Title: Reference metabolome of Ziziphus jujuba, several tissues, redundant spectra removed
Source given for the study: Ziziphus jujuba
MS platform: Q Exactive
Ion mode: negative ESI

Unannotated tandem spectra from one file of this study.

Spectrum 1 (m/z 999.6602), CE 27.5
<peaks>
439.3217 | 18
440.3260 | 2
483.3117 | 100
484.3151 | 16
515.3376 | 36
516.3412 | 6
</peaks>

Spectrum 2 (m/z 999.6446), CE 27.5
<peaks>
423.2901 | 5
423.3319 | 2
439.3219 | 13
440.3256 | 2
441.3379 | 5
485.3272 | 100
486.3307 | 15
</peaks>

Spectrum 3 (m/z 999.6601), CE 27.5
<peaks>
423.3275 | 7
485.3271 | 100
486.3307 | 15
513.3218 | 78
514.3254 | 12
</peaks>

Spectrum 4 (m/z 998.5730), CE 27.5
<peaks>
87.9682 | 74
117.1376 | 80
177.8470 | 94
218.2323 | 89
323.0456 | 94
564.7507 | 100
</peaks>

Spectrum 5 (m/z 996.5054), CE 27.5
<peaks>
70.9947 | 83
71.0139 | 50
85.0297 | 49
87.0089 | 35
89.0244 | 29
101.0250 | 42
121.0295 | 75
125.0246 | 39
147.0468 | 27
209.0459 | 43
209.1185 | 85
210.1183 | 36
223.0507 | 32
289.1808 | 100
290.1854 | 32
746.5975 | 31
996.5198 | 62
</peaks>

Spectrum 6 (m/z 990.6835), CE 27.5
<peaks>
279.2328 | 11
471.3480 | 100
472.3520 | 15
504.3095 | 21
505.3121 | 2
990.6832 | 2
</peaks>

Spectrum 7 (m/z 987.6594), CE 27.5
<peaks>
439.3221 | 7
485.3270 | 4
501.3220 | 100
502.3255 | 15
</peaks>

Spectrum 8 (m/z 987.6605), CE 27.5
<peaks>
425.3062 | 2
427.3221 | 5
439.3228 | 2
471.3119 | 21
472.3150 | 3
485.3280 | 90
486.3319 | 13
501.3223 | 100
502.3259 | 16
</peaks>

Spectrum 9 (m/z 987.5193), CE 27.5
<peaks>
88.9882 | 100
89.0245 | 7
</peaks>

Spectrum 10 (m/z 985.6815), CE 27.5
<peaks>
327.2178 | 4
375.3062 | 2
439.3218 | 4
469.3323 | 79
470.3359 | 12
485.3276 | 6
515.3375 | 100
516.3411 | 16
</peaks>

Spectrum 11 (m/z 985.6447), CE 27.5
<peaks>
427.3223 | 3
471.3118 | 10
501.3221 | 100
502.3257 | 16
</peaks>

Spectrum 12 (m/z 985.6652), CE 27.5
<peaks>
469.3335 | 7
470.3369 | 10
471.3480 | 100
472.3516 | 13
</peaks>

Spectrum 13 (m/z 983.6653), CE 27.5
<peaks>
391.3016 | 2
469.3324 | 51
470.3357 | 8
513.3219 | 100
514.3254 | 15
</peaks>

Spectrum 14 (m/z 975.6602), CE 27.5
<peaks>
73.0295 | 6
471.3129 | 6
473.3273 | 100
474.3308 | 13
501.3222 | 30
502.3256 | 4
</peaks>

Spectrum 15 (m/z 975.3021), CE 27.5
<peaks>
147.0456 | 2
151.0039 | 7
165.0560 | 2
178.9987 | 4
243.0298 | 5
255.0299 | 15
271.0247 | 32
272.0292 | 4
300.0276 | 65
301.0348 | 27
302.0393 | 2
609.1476 | 100
610.1508 | 17
</peaks>

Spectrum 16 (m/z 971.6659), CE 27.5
<peaks>
439.3221 | 4
469.3322 | 100
470.3356 | 16
501.3221 | 38
502.3256 | 6
</peaks>

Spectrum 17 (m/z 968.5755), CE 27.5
<peaks>
72.9931 | 2
116.0508 | 4
142.0664 | 100
143.0699 | 5
158.0613 | 12
186.0562 | 40
187.0598 | 2
204.0667 | 65
205.0699 | 4
246.0771 | 48
247.0805 | 3
677.4996 | 3
</peaks>

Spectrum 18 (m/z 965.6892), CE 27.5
<peaks>
69.9961 | 2
126.9046 | 2
471.3482 | 92
472.3516 | 16
965.6890 | 100
</peaks>

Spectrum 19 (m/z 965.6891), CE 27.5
<peaks>
96.9606 | 3
471.3482 | 93
472.3511 | 14
965.6895 | 100
</peaks>

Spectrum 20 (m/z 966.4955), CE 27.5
<peaks>
68.0745 | 2
71.0139 | 3
116.9284 | 4
201.1129 | 3
209.1183 | 8
210.1241 | 2
277.2174 | 3
397.1331 | 2
437.3027 | 2
439.3219 | 15
471.3501 | 3
483.3117 | 100
</peaks>

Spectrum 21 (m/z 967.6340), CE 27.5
<peaks>
407.2967 | 2
409.3112 | 14
410.3138 | 2
453.3010 | 100
454.3043 | 16
513.3220 | 29
514.3251 | 5
</peaks>

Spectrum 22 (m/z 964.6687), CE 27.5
<peaks>
255.2329 | 9
469.3322 | 100
470.3356 | 15
480.3095 | 15
</peaks>

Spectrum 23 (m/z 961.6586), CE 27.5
<peaks>
469.3325 | 91
470.3359 | 16
961.6585 | 100
</peaks>

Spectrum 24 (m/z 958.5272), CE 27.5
<peaks>
71.0140 | 35
75.0090 | 35
80.9651 | 30
88.9883 | 58
89.0247 | 40
195.8277 | 26
209.1188 | 100
210.1218 | 37
255.2333 | 40
321.2575 | 28
397.1390 | 34
</peaks>

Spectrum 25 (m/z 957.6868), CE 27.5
<peaks>
423.3271 | 8
469.2956 | 2
471.3483 | 42
472.3517 | 7
485.3268 | 100
486.3303 | 18
</peaks>

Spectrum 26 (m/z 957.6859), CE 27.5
<peaks>
423.3274 | 8
485.3271 | 100
486.3306 | 20
</peaks>

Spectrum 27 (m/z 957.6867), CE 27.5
<peaks>
423.2899 | 5
439.3217 | 11
441.3376 | 4
471.3484 | 27
472.3516 | 5
485.3270 | 100
486.3305 | 16
</peaks>

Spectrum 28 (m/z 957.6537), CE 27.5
<peaks>
439.3279 | 2
441.3439 | 14
442.3475 | 2
471.3157 | 43
472.3188 | 7
485.3336 | 100
486.3376 | 15
</peaks>

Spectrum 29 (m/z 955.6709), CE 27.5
<peaks>
423.3273 | 7
469.3327 | 4
485.3271 | 100
486.3307 | 15
</peaks>

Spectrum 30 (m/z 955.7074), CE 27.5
<peaks>
423.3268 | 4
455.3532 | 18
456.3569 | 3
499.3426 | 100
500.3461 | 16
</peaks>

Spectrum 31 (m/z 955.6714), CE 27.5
<peaks>
423.3273 | 9
469.3330 | 45
470.3363 | 6
485.3269 | 100
486.3305 | 15
</peaks>

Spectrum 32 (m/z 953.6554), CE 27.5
<peaks>
439.3218 | 16
440.3258 | 3
469.3409 | 7
483.3116 | 100
484.3150 | 17
</peaks>

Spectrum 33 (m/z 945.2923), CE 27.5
<peaks>
151.0039 | 3
178.9988 | 2
243.0298 | 6
255.0298 | 17
271.0247 | 38
272.0289 | 4
300.0275 | 82
301.0322 | 10
579.1359 | 100
580.1392 | 16
</peaks>

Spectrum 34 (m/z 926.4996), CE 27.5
<peaks>
89.0244 | 25
101.0909 | 26
120.0597 | 24
209.1188 | 100
210.1222 | 46
227.1295 | 28
229.8473 | 25
255.2332 | 49
269.9702 | 24
328.0974 | 28
397.1378 | 44
469.3314 | 25
</peaks>

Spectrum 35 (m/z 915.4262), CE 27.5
<peaks>
142.0665 | 7
151.0039 | 4
158.0612 | 2
178.9988 | 3
186.0560 | 4
204.0666 | 9
226.0275 | 3
243.0298 | 8
246.0771 | 4
254.0221 | 4
255.0295 | 7
271.0246 | 39
272.0292 | 4
300.0276 | 52
301.0345 | 15
463.0880 | 100
464.0915 | 12
</peaks>

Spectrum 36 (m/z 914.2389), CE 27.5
<peaks>
72.9931 | 2
116.0508 | 4
142.0665 | 100
143.0699 | 6
158.0614 | 12
186.0562 | 41
187.0598 | 3
204.0667 | 66
205.0700 | 4
243.0298 | 6
246.0771 | 43
247.0805 | 4
255.0300 | 4
271.0248 | 11
285.0403 | 2
299.0199 | 10
300.0274 | 9
314.0433 | 13
315.0510 | 24
316.0543 | 2
623.1630 | 48
624.1664 | 9
</peaks>

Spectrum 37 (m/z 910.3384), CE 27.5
<peaks>
72.9931 | 2
83.0139 | 2
116.0508 | 4
142.0664 | 100
143.0699 | 6
158.0613 | 12
186.0562 | 43
187.0597 | 3
204.0666 | 67
205.0700 | 5
246.0770 | 50
247.0804 | 4
481.2079 | 3
</peaks>

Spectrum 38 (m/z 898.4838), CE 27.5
<peaks>
62.9853 | 25
79.9576 | 10
80.9653 | 20
112.9885 | 11
197.1186 | 11
211.1343 | 34
217.1759 | 9
229.9215 | 14
241.1434 | 11
253.0924 | 13
277.2177 | 100
309.3241 | 9
310.2099 | 9
427.2855 | 34
428.2890 | 22
447.4199 | 10
485.3279 | 17
505.9294 | 10
569.8627 | 9
737.4485 | 21
</peaks>

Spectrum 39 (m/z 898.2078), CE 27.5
<peaks>
107.0142 | 3
142.0664 | 29
143.0695 | 2
151.0040 | 10
158.0613 | 3
163.0038 | 2
178.9987 | 5
186.0562 | 12
204.0667 | 18
227.0351 | 2
243.0297 | 6
246.0770 | 12
255.0298 | 22
271.0246 | 39
272.0286 | 4
285.0409 | 3
300.0276 | 98
301.0347 | 47
302.0387 | 3
329.1398 | 5
463.0882 | 31
464.0935 | 4
505.0988 | 17
506.1038 | 3
545.1279 | 6
593.1505 | 4
607.1304 | 100
608.1339 | 18
</peaks>

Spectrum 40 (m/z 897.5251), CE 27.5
<peaks>
71.0138 | 5
89.0246 | 3
97.0298 | 5
101.0246 | 3
111.0820 | 4
113.0244 | 2
163.1132 | 2
165.1289 | 4
171.1030 | 4
175.0253 | 2
197.1185 | 17
209.1186 | 4
211.1343 | 5
227.1292 | 4
230.1395 | 4
235.0822 | 3
247.2071 | 4
253.0929 | 18
277.2168 | 2
291.1966 | 39
292.2005 | 4
309.2073 | 100
310.2107 | 9
527.2877 | 2
545.2950 | 6
601.4116 | 3
</peaks>

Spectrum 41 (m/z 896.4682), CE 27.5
<peaks>
62.9854 | 100
71.0141 | 56
87.0090 | 37
101.0244 | 32
101.9753 | 29
195.1392 | 97
197.1180 | 54
209.1182 | 36
272.1035 | 29
272.9355 | 34
277.2178 | 34
289.1812 | 47
290.1838 | 36
307.1913 | 61
309.2058 | 42
311.2243 | 38
495.7495 | 33
838.6647 | 36
</peaks>

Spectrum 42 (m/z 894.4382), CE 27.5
<peaks>
71.0139 | 5
85.0296 | 2
101.0245 | 3
132.0219 | 2
133.0298 | 34
135.0455 | 13
161.0247 | 100
162.0280 | 5
179.0351 | 7
209.1183 | 3
831.4407 | 74
832.4439 | 21
</peaks>

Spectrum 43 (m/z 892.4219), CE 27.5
<peaks>
71.0139 | 5
89.0244 | 2
101.0247 | 4
117.0350 | 2
133.0298 | 36
135.0455 | 13
161.0247 | 100
162.0281 | 5
179.0352 | 8
829.4254 | 75
830.4290 | 19
</peaks>

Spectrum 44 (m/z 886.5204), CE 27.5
<peaks>
61.9883 | 100
</peaks>

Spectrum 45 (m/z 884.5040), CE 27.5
<peaks>
61.9883 | 100
</peaks>

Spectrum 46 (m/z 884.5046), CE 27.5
<peaks>
61.9883 | 100
</peaks>

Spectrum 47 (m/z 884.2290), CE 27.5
<peaks>
116.0508 | 3
142.0664 | 86
143.0698 | 5
151.0040 | 2
158.0614 | 10
186.0562 | 34
187.0592 | 2
204.0667 | 53
205.0700 | 4
227.0350 | 15
229.0507 | 3
246.0770 | 33
247.0804 | 3
255.0298 | 32
256.0348 | 4
284.0326 | 56
285.0398 | 24
593.1514 | 100
594.1549 | 16
</peaks>

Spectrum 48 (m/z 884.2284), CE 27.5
<peaks>
72.9931 | 3
116.0506 | 3
142.0664 | 100
143.0700 | 5
151.0040 | 2
158.0613 | 11
186.0562 | 32
187.0596 | 2
204.0667 | 58
205.0710 | 3
227.0350 | 18
229.0507 | 7
246.0770 | 26
255.0298 | 34
256.0349 | 5
257.0455 | 5
284.0326 | 55
285.0402 | 75
286.0439 | 7
593.1513 | 90
594.1542 | 13
</peaks>

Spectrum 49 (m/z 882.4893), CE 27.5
<peaks>
61.9883 | 100
277.2176 | 2
</peaks>

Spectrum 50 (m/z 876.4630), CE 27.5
<peaks>
61.9883 | 100
</peaks>

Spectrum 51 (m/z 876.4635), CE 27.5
<peaks>
61.9883 | 100
</peaks>
